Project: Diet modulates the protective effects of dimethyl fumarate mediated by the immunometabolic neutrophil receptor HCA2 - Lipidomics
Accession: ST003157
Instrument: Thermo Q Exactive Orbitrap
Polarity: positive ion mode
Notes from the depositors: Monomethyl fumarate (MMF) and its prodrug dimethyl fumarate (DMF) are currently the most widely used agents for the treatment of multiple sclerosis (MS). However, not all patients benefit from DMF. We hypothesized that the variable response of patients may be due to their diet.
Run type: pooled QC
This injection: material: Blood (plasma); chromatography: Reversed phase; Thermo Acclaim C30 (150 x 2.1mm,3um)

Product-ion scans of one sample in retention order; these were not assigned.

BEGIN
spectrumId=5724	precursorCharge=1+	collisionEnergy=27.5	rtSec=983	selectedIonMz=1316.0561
        Mass        Abund
      91.954          100
     408.317           35
     485.301           36
    1152.664           40
END

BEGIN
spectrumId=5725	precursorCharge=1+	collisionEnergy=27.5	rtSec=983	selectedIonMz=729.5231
        Mass        Abund
      67.993            6
      90.977            9
      91.949           12
      91.954           11
     174.215            6
     183.175            8
     183.200            6
     439.379           34
     461.362           28
     661.540          100
END

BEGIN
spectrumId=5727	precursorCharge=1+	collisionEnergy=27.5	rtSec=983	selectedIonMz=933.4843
        Mass        Abund
      90.977           37
      91.952           67
     158.965           51
     219.905           19
     226.952          100
     230.137           18
     473.453           19
     766.092           19
     790.792           19
     818.385           23
END

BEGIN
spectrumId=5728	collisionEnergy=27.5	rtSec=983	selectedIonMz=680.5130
        Mass        Abund
      63.012           10
      65.940           12
      91.952          100
      99.132           14
     330.765           14
     354.743           15
     434.471           16
     504.235           14
END

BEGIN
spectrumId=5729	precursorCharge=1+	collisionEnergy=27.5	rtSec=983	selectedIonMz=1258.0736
        Mass        Abund
      91.950          100
     390.238           20
     458.889           19
     490.988           19
     558.068           21
     607.158           23
     619.527           26
     661.539           69
     933.935           19
    1020.171           20
END

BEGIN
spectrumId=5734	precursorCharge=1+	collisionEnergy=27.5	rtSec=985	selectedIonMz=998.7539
        Mass        Abund
      91.948           51
      91.954          100
     214.769           19
     219.174           38
     231.103           28
     349.220           22
     355.410           25
     389.306           92
     743.608           26
     998.744           35
END

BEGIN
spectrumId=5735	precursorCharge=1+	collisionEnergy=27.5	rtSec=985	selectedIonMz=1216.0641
        Mass        Abund
      91.950           17
     240.915            6
     336.332            6
     439.378           13
     439.476            6
     461.359           17
     577.519           43
     661.541          100
     670.597            7
    1006.242            6
END

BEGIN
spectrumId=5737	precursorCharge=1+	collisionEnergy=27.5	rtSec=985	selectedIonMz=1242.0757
        Mass        Abund
      91.953           38
     175.107           16
     439.377           30
     461.360           19
     515.396           15
     535.924           16
     603.531           70
     661.540          100
    1007.247           17
    1011.956           16
END

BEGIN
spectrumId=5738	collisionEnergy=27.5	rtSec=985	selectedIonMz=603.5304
        Mass        Abund
      52.004           12
      91.948           28
      91.954           28
     141.141           14
     163.938           12
     243.275           14
     244.900           12
     298.069           12
     406.199           14
     603.532          100
END

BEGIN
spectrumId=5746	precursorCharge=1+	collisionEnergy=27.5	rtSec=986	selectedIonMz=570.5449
        Mass        Abund
      57.070           50
      69.070           59
      71.086           95
      81.070           59
      83.086           42
      85.102           59
      91.949          100
      91.955           78
      95.086           68
     570.548           64
END

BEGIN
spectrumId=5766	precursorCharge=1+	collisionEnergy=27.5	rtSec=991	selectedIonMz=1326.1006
        Mass        Abund
      91.952           13
     383.319            6
     405.298           13
     439.378            9
     461.361            6
     465.392            5
     487.376            8
     521.455            5
     661.540           43
     687.556          100
END

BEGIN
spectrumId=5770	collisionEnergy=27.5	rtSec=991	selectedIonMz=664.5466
        Mass        Abund
      91.950          100
     153.889           24
     445.063           22
     474.157           27
     496.272           87
     552.335           44
     608.397           24
     652.940           24
     664.544           74
END

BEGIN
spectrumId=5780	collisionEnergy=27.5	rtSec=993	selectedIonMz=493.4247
        Mass        Abund
      69.071           47
      71.086           75
      81.070          100
      83.085           72
      91.949           56
      91.954           66
      93.037           82
      95.086           63
     228.156           63
     493.422           61
END

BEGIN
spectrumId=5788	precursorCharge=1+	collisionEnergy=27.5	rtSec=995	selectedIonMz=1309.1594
        Mass        Abund
      91.949            6
      91.955            4
      93.050            2
     189.027            2
     661.539            8
     670.613          100
     670.730            3
END

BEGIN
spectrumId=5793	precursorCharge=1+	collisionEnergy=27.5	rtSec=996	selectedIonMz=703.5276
        Mass        Abund
      70.064           40
      76.043           37
      91.948           85
      91.954          100
     124.988           44
     136.952           48
     184.074           65
     348.045           45
     581.066           52
     699.806           47
END

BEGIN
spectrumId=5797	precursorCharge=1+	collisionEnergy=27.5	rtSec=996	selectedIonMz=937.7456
        Mass        Abund
      91.949           54
      91.955           30
     102.129           15
     184.072           19
     190.041           20
     203.795           16
     477.864           18
     937.743          100
END

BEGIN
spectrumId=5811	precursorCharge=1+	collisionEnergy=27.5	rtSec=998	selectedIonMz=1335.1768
        Mass        Abund
     383.361            7
     397.719            8
     486.892            8
     644.595          100
     670.615           47
     687.552            8
     713.571           62
END

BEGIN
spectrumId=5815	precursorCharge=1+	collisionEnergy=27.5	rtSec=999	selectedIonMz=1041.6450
        Mass        Abund
      86.097           17
      91.948           14
      91.954           28
     146.983            9
     197.888            9
     376.708            9
     654.618           89
     778.608          100
     786.937           11
     837.681           53
END

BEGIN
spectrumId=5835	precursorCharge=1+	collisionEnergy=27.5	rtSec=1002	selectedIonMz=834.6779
        Mass        Abund
      91.951           19
     146.982            4
     184.074           29
     202.059            4
     834.682          100
END

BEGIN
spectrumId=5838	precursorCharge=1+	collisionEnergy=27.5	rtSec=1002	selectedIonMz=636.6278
        Mass        Abund
      60.045           65
      77.923           37
      91.949           77
      91.955           81
     282.281          100
     300.292           65
     422.876           36
     525.126           38
     563.110           36
     636.625           92
END

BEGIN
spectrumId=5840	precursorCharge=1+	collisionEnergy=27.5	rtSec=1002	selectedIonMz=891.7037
        Mass        Abund
      66.025           18
      91.951          100
     228.151           25
     247.919           21
     270.323           28
     640.602           38
     680.712           26
     891.703           85
END

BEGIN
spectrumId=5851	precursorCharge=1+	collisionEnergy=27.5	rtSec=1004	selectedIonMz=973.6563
        Mass        Abund
      86.097           22
      91.952            9
     146.982           17
     614.618            3
     654.618          100
     778.474            3
     778.611           67
     799.294            2
     837.684           19
     968.902            2
END

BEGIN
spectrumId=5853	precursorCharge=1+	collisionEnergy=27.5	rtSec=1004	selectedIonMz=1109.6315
        Mass        Abund
      86.097           22
      91.949           17
      91.955           10
      94.001            6
     146.983           12
     299.851            7
     654.618          100
     778.610           86
     837.690           44
     968.126            7
END

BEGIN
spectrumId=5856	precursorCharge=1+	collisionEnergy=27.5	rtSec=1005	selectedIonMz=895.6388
        Mass        Abund
      86.097           28
      91.953           26
     146.982           15
     184.074           13
     485.575            8
     539.429            9
     654.618          100
     711.598            8
     778.613           83
     837.690           16
END

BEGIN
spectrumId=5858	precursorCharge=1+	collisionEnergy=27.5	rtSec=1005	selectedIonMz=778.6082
        Mass        Abund
      91.949           14
      91.954           13
     107.855           10
     146.982           42
     184.074           24
     519.592           11
     654.620          100
END

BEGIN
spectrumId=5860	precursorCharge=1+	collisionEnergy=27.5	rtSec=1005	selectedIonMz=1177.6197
        Mass        Abund
      86.097           15
      91.948           21
      91.954           30
     238.916            9
     331.746           10
     339.036            9
     461.033           11
     654.617           82
     778.610          100
     837.683           58
END

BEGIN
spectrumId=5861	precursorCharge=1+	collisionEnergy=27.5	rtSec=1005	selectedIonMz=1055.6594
        Mass        Abund
      86.097           24
      91.948           20
      91.954           40
     237.195           13
     463.960           12
     654.617           99
     723.268           15
     762.803           13
     778.608          100
     837.689           51
END

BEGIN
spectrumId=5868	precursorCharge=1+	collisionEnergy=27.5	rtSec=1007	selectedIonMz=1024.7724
        Mass        Abund
      71.086           76
      85.102           65
      91.954           66
     219.175           41
     344.233           31
     458.673           31
     468.926           31
     665.586          100
     932.476           37
     997.589           36
END

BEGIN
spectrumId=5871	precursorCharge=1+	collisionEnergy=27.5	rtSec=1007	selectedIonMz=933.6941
        Mass        Abund
      91.948          100
      91.955           59
     111.534           29
     415.640           33
     582.750           34
END

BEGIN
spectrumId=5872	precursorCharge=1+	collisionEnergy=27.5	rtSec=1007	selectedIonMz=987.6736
        Mass        Abund
      86.097           19
      91.948           23
      91.954           38
     146.982           12
     177.131           11
     184.075           18
     654.618          100
     778.609           75
     837.675           19
END

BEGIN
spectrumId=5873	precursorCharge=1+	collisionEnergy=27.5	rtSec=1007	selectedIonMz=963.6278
        Mass        Abund
      86.097           13
      91.948           25
      91.954           41
     146.983           14
     184.073           18
     346.254           12
     653.795           13
     654.617          100
     778.612           65
     804.633           14
END

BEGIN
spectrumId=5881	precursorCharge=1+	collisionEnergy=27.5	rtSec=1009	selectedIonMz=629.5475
        Mass        Abund
      66.992            4
      69.949            5
      91.949           17
      91.955            7
     194.068            5
     434.017            6
     606.055            5
     629.550          100
END

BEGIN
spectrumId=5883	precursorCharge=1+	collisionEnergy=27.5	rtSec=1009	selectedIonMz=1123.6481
        Mass        Abund
      86.096           18
      91.949           48
      91.955           35
     146.982           22
     271.055           17
     590.856           26
     654.618          100
     778.608           93
     837.678           65
END

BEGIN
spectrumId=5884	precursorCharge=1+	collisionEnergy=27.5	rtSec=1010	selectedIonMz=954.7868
        Mass        Abund
      91.949          100
      91.955           59
     189.058           36
     505.924           34
END

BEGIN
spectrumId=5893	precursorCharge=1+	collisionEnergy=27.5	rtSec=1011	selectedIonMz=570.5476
        Mass        Abund
      57.070           69
      71.086           94
      85.102           52
      91.948           74
      91.953          100
      95.086           79
     110.994           44
     134.111           43
     134.853           50
     570.549           85
END

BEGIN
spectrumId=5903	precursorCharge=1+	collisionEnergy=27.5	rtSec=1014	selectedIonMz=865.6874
        Mass        Abund
      80.933           22
      91.950           81
     209.155           27
     214.893           25
     246.017           22
     256.841           22
     865.682          100
END

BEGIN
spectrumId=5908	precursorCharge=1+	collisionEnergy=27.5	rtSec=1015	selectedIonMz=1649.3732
        Mass        Abund
     278.468           15
     654.617          100
     655.625           50
     778.610           77
     779.617           38
     834.696           21
     837.692           28
     838.689           27
    1020.913           19
    1532.393           18
END

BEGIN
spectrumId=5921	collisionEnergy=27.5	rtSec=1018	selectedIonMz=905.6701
        Mass        Abund
      86.097           27
      91.954           10
     146.983           18
     184.074           16
     225.044           11
     239.096           16
     299.062           10
     654.617          100
     778.611           72
     837.685           14
END

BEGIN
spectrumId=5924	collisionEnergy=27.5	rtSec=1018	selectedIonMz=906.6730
        Mass        Abund
      86.097           28
      91.954           15
     146.983           20
     184.075           23
     225.045           13
     239.097           18
     654.621           15
     655.620          100
     779.613           74
     838.681           21
END

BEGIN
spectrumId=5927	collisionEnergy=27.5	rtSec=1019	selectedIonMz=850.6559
        Mass        Abund
      71.086           65
      86.097           67
      91.950          100
      91.955           54
     146.982           87
     183.836           49
     184.073           76
     383.906           51
     443.408           61
     791.587           88
END

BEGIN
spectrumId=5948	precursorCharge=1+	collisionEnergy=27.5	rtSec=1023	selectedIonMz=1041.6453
        Mass        Abund
      74.022           14
      91.952           74
     108.084           17
     110.054           13
     172.827           17
     279.977           18
     449.285           18
     654.613           83
     778.610          100
     837.677           42
END

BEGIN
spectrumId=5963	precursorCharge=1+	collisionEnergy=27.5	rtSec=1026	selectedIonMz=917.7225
        Mass        Abund
      91.948           13
      91.954           13
     146.982           17
     317.209           11
     442.969            7
     635.468           13
     637.479           11
     734.606           10
     835.504            7
     917.721          100
END

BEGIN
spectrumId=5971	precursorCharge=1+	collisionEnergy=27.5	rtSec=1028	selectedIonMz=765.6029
        Mass        Abund
      54.029           20
      77.066           23
      91.954           42
     173.885           30
     222.804           24
     336.158           30
     339.735           29
     463.378           49
     485.359           47
     765.598          100
END

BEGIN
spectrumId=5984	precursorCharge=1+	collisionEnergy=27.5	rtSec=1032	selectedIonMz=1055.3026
        Mass        Abund
      91.949           91
      91.955           78
     167.056          100
     225.044           56
     239.095           63
     240.096           44
     285.010           51
     299.063           94
     321.731           45
     355.072           66
END

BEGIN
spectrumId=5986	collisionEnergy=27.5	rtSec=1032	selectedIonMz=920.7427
        Mass        Abund
      91.951           35
     167.056           22
     184.074           16
     225.044           16
     239.096           39
     299.063           16
     321.238           10
     640.500           29
     793.630           13
     920.743          100
END

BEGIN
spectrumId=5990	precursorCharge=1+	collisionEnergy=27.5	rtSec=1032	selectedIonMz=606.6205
        Mass        Abund
      91.952           61
     148.046           20
     284.295           21
     330.742           22
     340.357           28
     495.378           24
     606.621          100
END

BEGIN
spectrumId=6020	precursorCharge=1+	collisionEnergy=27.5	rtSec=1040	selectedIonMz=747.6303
        Mass        Abund
      72.985           16
      79.010           15
      91.949           38
     153.017           18
     225.233           17
     233.118          100
     250.886           17
     454.433           21
     477.342           22
     608.854           21
END

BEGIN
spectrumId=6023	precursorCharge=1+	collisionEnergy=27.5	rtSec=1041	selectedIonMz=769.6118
        Mass        Abund
      56.996            6
      91.950           23
      91.955           11
     129.855            7
     141.028            7
     646.379            8
     750.119           10
     769.611          100
END

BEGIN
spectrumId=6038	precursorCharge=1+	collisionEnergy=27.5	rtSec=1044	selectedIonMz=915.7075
        Mass        Abund
      91.952           63
     107.882           14
     199.082           11
     292.149           14
     317.210           24
     481.923           14
     635.465           29
     735.391           14
     879.489           15
     915.711          100
END

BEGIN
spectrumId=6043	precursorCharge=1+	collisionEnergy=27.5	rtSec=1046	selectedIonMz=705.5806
        Mass        Abund
      91.953          100
     193.096           29
     290.892           32
     705.577           89
END

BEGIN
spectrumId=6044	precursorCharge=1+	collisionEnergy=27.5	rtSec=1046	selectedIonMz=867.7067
        Mass        Abund
      80.966           23
      91.953          100
      98.001           21
     184.074           96
     243.156           31
     293.208           24
     519.178           29
     867.700           81
END

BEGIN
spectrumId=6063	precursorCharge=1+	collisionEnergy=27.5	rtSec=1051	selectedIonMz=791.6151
        Mass        Abund
      63.961           31
      91.948           74
      91.954          100
      93.987           33
     137.041           42
     184.075           89
     317.016           39
     489.957           43
     694.377           42
     791.612           84
END

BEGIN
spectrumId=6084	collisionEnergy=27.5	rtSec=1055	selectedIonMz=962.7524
        Mass        Abund
      81.070            4
      90.977           10
      91.953           10
     158.965           13
     211.209            3
     226.953           13
     282.280          100
     374.002            3
     415.155            3
     609.668            3
END

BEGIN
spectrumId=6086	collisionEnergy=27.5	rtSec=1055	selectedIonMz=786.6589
        Mass        Abund
      86.097            5
      91.950            8
      95.086            3
     110.041            2
     121.103            2
     125.000            3
     157.120            3
     184.074          100
     194.032            3
     339.293            5
END

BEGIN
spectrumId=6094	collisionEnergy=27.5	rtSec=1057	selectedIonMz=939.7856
        Mass        Abund
      91.950           31
      91.955           16
      95.038           10
     168.850            9
     184.074          100
     246.014           10
     937.922           13
END

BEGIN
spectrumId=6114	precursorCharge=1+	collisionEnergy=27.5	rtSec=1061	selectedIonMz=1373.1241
        Mass        Abund
     435.988           83
     636.198          100
     928.254           89
    1020.914           90
    1101.957           85
    1310.618           91
END

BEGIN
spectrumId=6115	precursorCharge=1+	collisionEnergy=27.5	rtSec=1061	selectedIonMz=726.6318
        Mass        Abund
      60.056           72
      60.081          100
      91.952           57
     256.140           12
END

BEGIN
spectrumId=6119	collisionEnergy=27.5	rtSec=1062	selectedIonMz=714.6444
        Mass        Abund
      71.086           33
      91.954          100
     223.982           30
     242.139           31
     304.693           34
     610.823           33
     693.526           35
END

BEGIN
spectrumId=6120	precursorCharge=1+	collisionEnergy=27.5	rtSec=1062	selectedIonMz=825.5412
        Mass        Abund
      81.112           24
      91.954          100
     122.023           26
     218.133           33
     767.176           33
END

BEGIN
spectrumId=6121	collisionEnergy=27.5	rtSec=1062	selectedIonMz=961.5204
        Mass        Abund
      90.977           42
      91.954           50
     103.963           16
     158.965          100
     226.953           98
     255.742           18
     262.921           16
     686.358           17
     886.928           18
     917.688           18
END

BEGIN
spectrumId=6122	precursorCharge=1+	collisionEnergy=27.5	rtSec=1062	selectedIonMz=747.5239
        Mass        Abund
      80.948          100
      91.952           38
     207.133           10
     211.927           10
     417.208           10
     689.570           20
END

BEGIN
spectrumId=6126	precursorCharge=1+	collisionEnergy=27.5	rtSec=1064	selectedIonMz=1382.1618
        Mass        Abund
     411.347            7
     433.329            7
     461.362            6
     467.411            7
     489.394            7
     493.426            7
     515.406            7
     521.458            5
     689.571           44
     715.587          100
END

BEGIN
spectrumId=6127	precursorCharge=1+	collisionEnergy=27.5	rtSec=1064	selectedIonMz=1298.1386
        Mass        Abund
      91.949           25
      91.954           21
     406.347           12
     630.615           23
     631.564           78
     689.569          100
     690.574           22
     715.587           69
END

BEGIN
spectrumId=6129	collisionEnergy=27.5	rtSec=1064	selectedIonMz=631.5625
        Mass        Abund
      50.982            6
      91.949           26
      91.955           19
     631.559          100
END

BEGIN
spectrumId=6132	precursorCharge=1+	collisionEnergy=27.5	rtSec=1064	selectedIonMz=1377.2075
        Mass        Abund
     336.137           31
     397.180           34
     411.347          100
     439.379           76
     467.412           92
     493.428           78
     495.440           46
     521.458           48
     522.695           31
     951.010           34
END

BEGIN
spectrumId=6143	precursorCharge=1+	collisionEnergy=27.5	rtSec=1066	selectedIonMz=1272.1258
        Mass        Abund
      91.949           57
      91.955           23
      98.037           10
     281.154           11
     356.692           12
     489.394           19
     593.734           14
     605.548           38
     689.569          100
END

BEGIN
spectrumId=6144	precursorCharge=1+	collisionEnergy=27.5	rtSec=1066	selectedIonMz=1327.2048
        Mass        Abund
      91.950           31
     290.758           12
     660.630          100
     689.569           23
END

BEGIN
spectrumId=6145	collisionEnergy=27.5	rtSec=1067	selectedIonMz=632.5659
        Mass        Abund
      60.045            1
      91.953            2
      95.086            1
     121.101            2
     252.269           10
     264.269          100
     282.280           16
     368.390            1
     632.561            6
END

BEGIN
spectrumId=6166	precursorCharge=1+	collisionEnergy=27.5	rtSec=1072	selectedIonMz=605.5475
        Mass        Abund
      66.050            6
      91.951           31
     132.100            7
     134.866            9
     332.295            7
     388.053            6
     519.353            7
     605.547          100
END

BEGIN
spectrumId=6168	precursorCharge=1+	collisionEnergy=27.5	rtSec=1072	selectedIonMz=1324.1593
        Mass        Abund
      91.950           95
     208.860           22
     473.330           27
     740.769           32
     741.595          100
     812.964           27
     864.139           28
END

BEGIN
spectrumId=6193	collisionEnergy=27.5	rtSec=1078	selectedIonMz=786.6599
        Mass        Abund
      86.097            3
      91.954            7
     109.102            5
     177.091            3
     183.176            4
     184.074          100
     257.209            3
     264.157            2
     379.771            3
     439.380            5
END

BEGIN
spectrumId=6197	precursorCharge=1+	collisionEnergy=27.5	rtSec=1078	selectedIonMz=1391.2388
        Mass        Abund
     158.967            3
     439.381            5
     461.361            4
     470.016            3
     519.443            4
     539.831            3
     541.423            8
     672.629          100
     741.482            4
     741.603           64
END

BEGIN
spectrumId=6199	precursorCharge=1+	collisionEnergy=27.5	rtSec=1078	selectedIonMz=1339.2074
        Mass        Abund
     142.979            8
     371.272            8
     448.517           10
     451.049            9
     496.170            8
     672.536           10
     672.630          100
     689.565           14
     920.644           10
    1093.644           10
END

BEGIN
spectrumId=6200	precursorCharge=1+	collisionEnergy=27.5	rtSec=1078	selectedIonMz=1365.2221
        Mass        Abund
     216.147           14
     314.842           10
     577.777           11
     606.238           10
     672.630          100
     715.583           23
     923.711           11
    1350.979           11
END

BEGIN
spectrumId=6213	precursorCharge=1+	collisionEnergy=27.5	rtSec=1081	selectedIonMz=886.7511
        Mass        Abund
      91.948           84
      91.954          100
      95.086           54
     184.074           60
     232.946           49
     263.813           44
     504.205           54
     701.281           52
END

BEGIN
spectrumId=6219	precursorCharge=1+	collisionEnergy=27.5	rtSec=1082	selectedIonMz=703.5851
        Mass        Abund
      52.042           21
      91.950          100
     184.074           52
     320.320           26
     703.586           81
END

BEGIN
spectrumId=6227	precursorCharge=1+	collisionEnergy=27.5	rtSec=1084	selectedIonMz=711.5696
        Mass        Abund
      91.952           35
     165.191           11
     177.041           11
     219.833           11
     325.215           68
     327.230           34
     343.224           53
     441.285           12
     521.067           12
     711.570          100
END

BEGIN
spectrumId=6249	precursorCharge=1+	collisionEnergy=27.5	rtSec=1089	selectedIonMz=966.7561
        Mass        Abund
      70.905           23
      85.066           23
      91.949           32
     159.887           25
     197.082          100
     198.235           26
     321.787           25
     322.870           26
     515.116           28
     779.723           35
END

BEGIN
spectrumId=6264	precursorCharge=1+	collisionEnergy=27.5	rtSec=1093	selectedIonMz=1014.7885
        Mass        Abund
      91.952           32
      98.015            7
     184.075            9
     282.280          100
     292.271            9
     310.312           65
     322.351            9
     324.227            7
     361.146            9
     633.173            8
END

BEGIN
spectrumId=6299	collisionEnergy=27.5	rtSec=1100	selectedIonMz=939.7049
        Mass        Abund
      91.954           19
     317.210          100
     338.267            7
     384.152            7
     519.919            8
     635.465           16
     638.402            7
     645.482           13
     659.462           12
     939.714           49
END

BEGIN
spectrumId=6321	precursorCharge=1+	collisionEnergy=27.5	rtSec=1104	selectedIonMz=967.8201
        Mass        Abund
      86.097            5
      91.950            8
     111.106            3
     125.001            3
     184.074          100
     197.083            2
     286.142            3
     319.926            3
     588.926            3
     664.387            3
END

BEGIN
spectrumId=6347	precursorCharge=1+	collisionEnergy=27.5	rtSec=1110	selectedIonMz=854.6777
        Mass        Abund
      60.056           40
      91.953          100
     106.074           24
     184.074           28
     263.095           29
     323.144           27
     564.335           31
     568.458           28
END

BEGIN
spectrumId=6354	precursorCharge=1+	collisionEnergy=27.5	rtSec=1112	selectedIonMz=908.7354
        Mass        Abund
      91.949          100
      91.955           66
      95.086           54
     184.074           38
     189.165           38
     339.290           36
     560.653           38
     779.469           38
     877.155           33
     887.860           39
END

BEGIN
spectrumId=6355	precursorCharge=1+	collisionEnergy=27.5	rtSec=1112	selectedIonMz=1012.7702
        Mass        Abund
      91.953           55
     120.967          100
     184.074           32
     402.239           65
     403.180           36
     463.227           56
     731.487           44
     829.524           37
     919.568           33
     936.232           36
END

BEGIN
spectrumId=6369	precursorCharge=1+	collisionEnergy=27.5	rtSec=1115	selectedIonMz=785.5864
        Mass        Abund
      90.977           14
      91.949           22
      91.955           12
     184.074           16
     447.419            8
     467.410           28
     489.392           21
     495.444           19
     517.421           18
     717.603          100
END

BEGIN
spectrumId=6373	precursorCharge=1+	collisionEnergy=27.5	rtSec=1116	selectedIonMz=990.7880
        Mass        Abund
      90.977           12
      91.949           18
      91.955           14
     158.965           19
     190.207            7
     226.952           23
     282.280          100
     310.311           20
     492.037            7
     543.874            8
END

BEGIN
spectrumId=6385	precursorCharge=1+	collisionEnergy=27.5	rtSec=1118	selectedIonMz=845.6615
        Mass        Abund
      91.954           59
     109.102           20
     172.832           18
     179.144           19
     184.074           53
     303.967           18
     443.858           22
     519.441           21
     551.504           19
     845.665          100
END

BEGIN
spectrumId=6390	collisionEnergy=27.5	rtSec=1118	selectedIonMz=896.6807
        Mass        Abund
      91.951          100
     130.117           21
     152.182           21
     199.995           24
     241.755           24
     632.205           26
     896.687           96
END

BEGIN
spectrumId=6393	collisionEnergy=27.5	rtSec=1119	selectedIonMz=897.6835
        Mass        Abund
      67.055           34
      91.948           64
      91.954          100
      95.086           41
     109.102           39
     182.821           37
     547.833           34
     603.548           50
     615.494           70
     641.520           33
END

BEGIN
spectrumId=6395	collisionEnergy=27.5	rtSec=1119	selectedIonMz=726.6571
        Mass        Abund
      56.941           26
      83.003           32
      91.949          100
     105.121           29
     710.450           40
END

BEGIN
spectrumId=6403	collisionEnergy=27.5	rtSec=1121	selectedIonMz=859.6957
        Mass        Abund
      91.952           50
     100.902           14
     105.881           16
     173.838           16
     358.912           18
     659.521           51
     859.702          100
END

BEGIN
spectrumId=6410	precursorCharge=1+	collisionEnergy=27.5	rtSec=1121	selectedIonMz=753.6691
        Mass        Abund
      59.061           51
      91.953          100
     184.074           75
     246.180           32
     389.848           35
END

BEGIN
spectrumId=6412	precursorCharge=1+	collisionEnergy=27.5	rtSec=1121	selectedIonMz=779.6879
        Mass        Abund
      71.427           22
      77.777           23
      91.949          100
     109.179           25
     362.089           26
END

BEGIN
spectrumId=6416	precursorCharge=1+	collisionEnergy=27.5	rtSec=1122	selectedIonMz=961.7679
        Mass        Abund
      91.949          100
     172.980           47
     302.980           25
     575.292           31
     650.525           39
     712.534           31
END

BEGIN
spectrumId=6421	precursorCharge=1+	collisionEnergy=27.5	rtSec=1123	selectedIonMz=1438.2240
        Mass        Abund
     183.174            3
     439.379           10
     461.362           12
     489.392            4
     495.442            5
     517.423            6
     521.457           10
     543.439           14
     717.602           51
     743.618          100
END

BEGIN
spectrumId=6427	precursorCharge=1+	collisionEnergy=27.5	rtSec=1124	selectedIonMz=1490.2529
        Mass        Abund
     461.363            7
     521.459            9
     541.417           10
     543.438            7
     547.473            7
     569.457            8
     743.616           68
     769.508            7
     769.635          100
     795.643            9
END

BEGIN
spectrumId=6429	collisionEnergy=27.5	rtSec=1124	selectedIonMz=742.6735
        Mass        Abund
      81.070           41
      91.948           66
      91.954          100
      95.086           60
     184.178           37
     441.391           47
     521.457           48
     523.465           63
     524.466           87
     525.469           54
END

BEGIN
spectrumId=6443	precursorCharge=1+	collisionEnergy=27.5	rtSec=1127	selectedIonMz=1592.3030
        Mass        Abund
     122.821           10
     219.057           17
     233.819           15
     379.098           18
     697.560           25
     846.662           22
     897.701          100
     898.702           94
     970.097           20
END

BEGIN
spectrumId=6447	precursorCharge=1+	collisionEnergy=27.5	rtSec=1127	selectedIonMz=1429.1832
        Mass        Abund
     118.921          100
     135.599           75
     199.324           76
     474.797           83
END

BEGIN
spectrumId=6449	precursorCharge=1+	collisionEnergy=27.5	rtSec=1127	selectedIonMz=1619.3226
        Mass        Abund
     164.724           22
     256.560           28
     442.455           34
     613.223           35
     619.479           47
     648.858           42
     754.771           36
     897.693           86
     898.702          100
END

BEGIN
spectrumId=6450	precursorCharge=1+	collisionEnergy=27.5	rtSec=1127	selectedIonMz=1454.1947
        Mass        Abund
     130.866           69
     245.838           75
     611.340           83
     688.727           95
    1022.201           88
    1106.493          100
END

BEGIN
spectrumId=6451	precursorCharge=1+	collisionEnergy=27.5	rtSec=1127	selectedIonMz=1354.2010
        Mass        Abund
     326.989           30
     659.589           63
     717.596          100
     743.613           57
END

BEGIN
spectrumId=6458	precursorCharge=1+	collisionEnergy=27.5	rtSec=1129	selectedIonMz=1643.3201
        Mass        Abund
     300.109           10
     325.213           11
     378.377           12
     396.312           14
     611.094           14
     643.466           16
     947.716           87
     948.720          100
     948.893           18
    1107.803           14
END

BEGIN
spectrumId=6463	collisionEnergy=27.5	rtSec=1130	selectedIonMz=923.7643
        Mass        Abund
      91.948           24
      91.954           28
     107.904           13
     147.169           12
     245.844           14
     341.921           15
     352.033           14
     923.768          100
END

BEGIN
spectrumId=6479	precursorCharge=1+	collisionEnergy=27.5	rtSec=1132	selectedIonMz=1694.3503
        Mass        Abund
     514.381           11
     528.971           13
     638.042           13
     643.477           19
     751.949           16
     766.111           12
     947.712          100
     948.720           76
     948.904           17
    1302.859           13
END

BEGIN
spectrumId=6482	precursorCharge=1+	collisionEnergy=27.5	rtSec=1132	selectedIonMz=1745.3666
        Mass        Abund
     174.020           14
     188.550           14
     248.529           13
     392.575           17
     647.509           26
     669.492           53
     689.788           20
     890.777           20
     997.731          100
     998.737           56
END

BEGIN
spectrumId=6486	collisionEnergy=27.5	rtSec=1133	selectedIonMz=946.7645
        Mass        Abund
      91.054           26
      91.949          100
      91.955           56
      93.070           34
     132.978           32
     195.080           30
     436.980           25
     459.904           31
     800.556           32
END

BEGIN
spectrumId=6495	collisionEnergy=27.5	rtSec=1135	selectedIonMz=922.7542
        Mass        Abund
      91.948           26
      91.954           28
     103.850           15
     120.991           14
     240.951           14
     319.225           20
     511.440           14
     556.131           14
     826.795           15
     922.752          100
END

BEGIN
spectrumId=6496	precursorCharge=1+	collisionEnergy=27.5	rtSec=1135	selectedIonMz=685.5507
        Mass        Abund
      77.947           13
      91.949           39
      91.955           30
     252.717           14
     253.312           16
     317.209          100
     540.325           16
     589.021           18
     685.555           56
END

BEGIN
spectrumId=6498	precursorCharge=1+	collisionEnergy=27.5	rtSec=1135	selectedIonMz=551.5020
        Mass        Abund
      57.070           44
      71.086           63
      81.070           42
      91.951          100
      95.086           45
     497.716           31
     551.499           79
END

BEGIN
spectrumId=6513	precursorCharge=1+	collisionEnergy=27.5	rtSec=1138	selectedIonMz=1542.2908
        Mass        Abund
     209.980           35
     298.326           35
     357.590           33
     563.349           40
     821.658          100
     822.658           70
     955.978           35
     969.612           41
    1397.686           47
    1478.326           42
END

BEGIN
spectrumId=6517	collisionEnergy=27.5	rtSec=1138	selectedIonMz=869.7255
        Mass        Abund
      78.103           22
      91.953           92
      95.086           32
     127.154           28
     319.224           28
     382.898           26
     599.609           30
     613.483           40
     641.426           29
     869.716          100
END

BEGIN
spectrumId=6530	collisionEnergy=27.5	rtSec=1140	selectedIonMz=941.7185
        Mass        Abund
      91.954           60
     317.210          100
     424.317           15
     461.000           16
     566.624           16
     667.648           17
     798.566           17
     941.729           77
END

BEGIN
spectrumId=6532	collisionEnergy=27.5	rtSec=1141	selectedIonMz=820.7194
        Mass        Abund
      71.008           24
      91.950          100
      91.969           25
     206.172           27
     246.049           27
     373.989           31
     691.741           32
END

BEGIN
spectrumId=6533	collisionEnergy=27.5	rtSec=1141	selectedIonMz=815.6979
        Mass        Abund
      81.914            8
      91.949           19
      91.955           15
      95.086            7
     131.988            8
     165.934            8
     184.074          100
     294.885            9
     516.852            9
     551.062            8
END

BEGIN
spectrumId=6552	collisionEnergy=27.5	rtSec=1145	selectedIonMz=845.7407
        Mass        Abund
      81.070           39
      91.949           67
      91.955           48
      95.086           39
     109.101           41
     351.229          100
     495.441           92
     517.423           69
     589.421           56
     617.456           64
END

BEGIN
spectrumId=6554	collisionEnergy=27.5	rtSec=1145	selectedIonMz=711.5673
        Mass        Abund
      50.061           14
      55.072           17
      91.948           52
      91.954           46
     100.983           18
     343.224          100
     474.006           20
     556.277           20
     711.573           24
END

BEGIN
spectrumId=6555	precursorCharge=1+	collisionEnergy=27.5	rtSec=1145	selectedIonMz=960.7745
        Mass        Abund
      91.949          100
      91.955           47
     329.369           26
     357.024           22
     508.177           22
     508.263           23
END
